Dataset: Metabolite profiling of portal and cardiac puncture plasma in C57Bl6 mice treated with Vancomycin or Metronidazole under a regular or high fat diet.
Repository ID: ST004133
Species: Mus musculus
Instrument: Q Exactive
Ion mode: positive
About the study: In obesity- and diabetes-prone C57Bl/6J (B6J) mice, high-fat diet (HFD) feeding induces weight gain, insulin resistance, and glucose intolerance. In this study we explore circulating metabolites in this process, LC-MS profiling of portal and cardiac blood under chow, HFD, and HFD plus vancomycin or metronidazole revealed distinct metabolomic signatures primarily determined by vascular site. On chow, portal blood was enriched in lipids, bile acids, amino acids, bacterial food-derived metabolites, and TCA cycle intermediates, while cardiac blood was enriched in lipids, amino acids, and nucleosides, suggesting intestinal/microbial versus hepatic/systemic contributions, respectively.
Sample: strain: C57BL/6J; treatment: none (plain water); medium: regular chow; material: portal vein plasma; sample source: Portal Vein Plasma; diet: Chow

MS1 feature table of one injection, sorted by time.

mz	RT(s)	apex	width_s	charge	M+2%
536.162	93	1.0e6	3	1	30
681.477	93	6.3e5	5	-	-
636.551	93	5.9e5	5	1	-
682.534	93	5.0e5	5	1	-
658.536	93	3.4e5	5	1	-
626.210	93	2.6e5	5	1	-
339.287	93	1.9e5	5	1	-
700.226	93	1.8e5	5	-	-
337.271	93	1.7e5	5	1	-
691.615	93	1.9e6	7	1	-
621.305	93	6.5e5	5	1	-
635.539	93	2.3e5	5	-	-
610.535	93	2.0e5	5	1	-
685.552	93	1.6e5	5	1	-
666.613	93	1.3e6	7	1	-
680.474	93	1.4e6	5	-	-
219.173	93	2.7e5	5	1	-
682.482	93	1.8e5	5	1	-
628.189	94	1.3e6	3	1	37
638.332	94	7.7e5	5	1	9
634.535	94	5.2e5	6	-	-
383.364	94	4.2e5	7	1	-
552.194	94	2.0e5	4	1	-
516.424	94	1.7e5	5	-	-
666.363	94	1.7e5	4	-	-
373.095	94	2.5e5	4	1	-
683.360	94	1.7e5	5	-	-
554.172	95	9.8e5	3	1	35
371.313	95	3.1e5	5	1	-
371.098	95	1.5e6	4	1	-
548.298	95	6.1e5	4	1	10
419.313	95	3.7e5	4	-	-
144.981	95	3.2e5	1	-	-
146.980	95	2.0e5	2	-	-
488.391	95	1.9e5	7	-	-
149.023	95	1.5e6	5	-	-
239.147	95	9.1e5	76	-	-
531.271	95	7.7e5	4	1	9
223.062	95	7.2e5	5	-	-
682.357	95	4.9e5	5	-	-
445.117	95	3.2e5	5	1	25
393.203	95	2.6e5	4	1	-
447.345	95	2.2e5	7	1	-
409.181	95	1.7e5	4	1	-
637.300	96	1.5e6	5	1	8
363.250	96	5.4e5	4	1	-
202.016	96	4.8e5	3	1	-
463.128	96	4.2e5	3	1	25
297.080	96	4.0e5	4	-	-
480.154	96	2.4e5	3	1	24
475.376	96	2.3e5	5	1	-
248.021	96	2.2e5	3	-	-
190.070	96	2.0e5	3	-	-
576.328	96	1.8e5	3	1	-
745.510	96	1.7e5	4	-	-
283.173	96	1.8e5	78	-	-
461.396	96	1.6e5	4	-	-
377.226	96	3.8e5	4	1	-
172.114	96	1.2e6	5	-	-
420.329	96	7.0e5	4	1	-
436.339	96	3.4e5	5	-	-
474.376	96	2.4e5	4	-	-
403.230	97	7.2e5	4	1	-
732.483	97	2.3e5	4	-	-
746.497	97	2.0e5	4	1	-
460.360	97	4.0e5	3	1	-
367.282	97	3.6e5	6	1	-
353.118	97	3.0e5	4	-	-
544.382	97	2.0e5	5	1	-
432.329	97	1.5e6	4	1	-
530.366	97	1.5e6	4	1	-
446.345	97	3.7e5	4	-	-
558.396	97	3.1e5	4	1	-
431.349	97	2.0e5	4	1	-
519.369	97	1.7e5	4	-	-
718.467	97	1.6e6	4	1	10
415.302	97	1.3e6	3	1	-
512.283	97	6.0e5	2	1	-
204.086	97	3.1e5	6	-	-
489.208	97	2.4e5	3	1	-
391.200	97	2.1e5	4	-	-
557.274	97	2.1e5	4	-	-
788.280	97	2.1e5	4	1	-
345.254	97	1.8e5	3	-	-
279.157	98	7.1e5	5	1	-
251.045	98	4.3e5	3	-	-
337.141	98	4.2e5	3	1	15
418.313	98	3.4e5	3	-	-
397.292	98	2.9e5	4	-	-
205.085	98	2.0e5	4	-	-
395.204	98	1.8e5	3	-	-
311.292	98	1.7e5	4	-	-
182.080	98	1.5e6	3	1	-
150.054	98	5.3e5	3	-	-
430.313	98	4.9e5	3	1	-
313.141	98	2.5e5	3	-	-
401.287	98	2.2e5	4	-	-
171.137	98	1.9e5	5	-	-
388.209	98	1.7e5	2	-	-
506.236	98	1.4e6	3	1	7
